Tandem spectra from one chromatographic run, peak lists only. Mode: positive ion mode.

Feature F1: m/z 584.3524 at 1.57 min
strong (>30%): 584.3528
medium (5-30%): 184.0734 496.3414 497.3420
weak (<5%): 125.0005 166.0624 185.0797 222.0885 313.2717 354.1382 421.2255 425.2872 425.3091 443.3271 478.3255 479.3280 524.3116 566.3002

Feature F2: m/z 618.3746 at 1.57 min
strong (>30%): 184.0726 618.3707
medium (5-30%): 341.3027 477.3167 559.2432 583.3196
weak (<5%): 125.0005 421.2676 429.3184 435.2615 435.3092 455.3413 477.3442 534.2939 559.3085 565.3105 575.2979 601.3327

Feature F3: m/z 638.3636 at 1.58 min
strong (>30%): 184.0727 461.3235 580.3541 620.3788
medium (5-30%): 497.3475 534.2816 602.3398 621.3856
weak (<5%): 124.9980 185.0752 186.0741 341.2897 453.3178 496.3230 496.3420 518.3116 620.3384 636.3854

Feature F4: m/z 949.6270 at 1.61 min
strong (>30%): 496.3388 949.6198
weak (<5%): 184.0736 478.3279 931.5126

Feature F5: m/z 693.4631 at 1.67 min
strong (>30%): 184.0732 658.4058 676.4139
medium (5-30%): 649.4179 675.4319
weak (<5%): 125.0000 475.3404 633.3683 691.2345

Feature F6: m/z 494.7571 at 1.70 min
strong (>30%): 184.0730 431.1882 432.1826 449.1972 464.2605 472.7614 473.2609 478.3358
medium (5-30%): 86.1034 104.1048 136.9328 192.9592 375.1511 463.7633 472.7822 479.3234 493.2296 494.7567

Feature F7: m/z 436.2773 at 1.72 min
strong (>30%): 436.2798
medium (5-30%): 184.0788 353.1561
weak (<5%): 84.0839 88.1121 184.0663 353.2144 419.2830

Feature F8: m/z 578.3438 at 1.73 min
strong (>30%): 578.3397
medium (5-30%): 197.0798 364.2584 425.3304 437.3220 457.2019 518.2476 560.3295
weak (<5%): 184.0735 266.2819 279.2675 340.1133 419.3042 437.2835 478.3084 480.3793 518.2841 576.4941

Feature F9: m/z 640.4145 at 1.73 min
strong (>30%): 184.0739 604.3957 640.4118
medium (5-30%): 482.3581 622.3744
weak (<5%): 86.1006 124.9995 341.3149 439.3044 449.3335 455.3413 463.3298 464.3502 580.3359 580.3643 582.3674 594.3967 638.3755

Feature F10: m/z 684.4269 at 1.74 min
strong (>30%): 184.0731 625.3040
medium (5-30%): 497.3351 501.3154 543.3691 624.3877 625.3425 626.3842 666.3527 666.3884 666.4379 682.2225
weak (<5%): 501.3631 543.3449 586.3824 602.3438 602.3707 625.3572

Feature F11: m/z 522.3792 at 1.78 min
strong (>30%): 184.0734 504.3426
medium (5-30%): 104.1078 125.0000 339.2902
weak (<5%): 86.0972 166.0638 258.1097 364.2601 445.2722 520.6907

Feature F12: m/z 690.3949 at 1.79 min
strong (>30%): 184.0729 632.3853
medium (5-30%): 549.3730 630.3287 631.3212 672.3962
weak (<5%): 124.9994 495.3672 505.3831 507.3328 531.3648 688.2186

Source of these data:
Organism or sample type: Mus musculus
Run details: enos background: +/+; genotype: db/db; health: diabetic; material: kidney
Study: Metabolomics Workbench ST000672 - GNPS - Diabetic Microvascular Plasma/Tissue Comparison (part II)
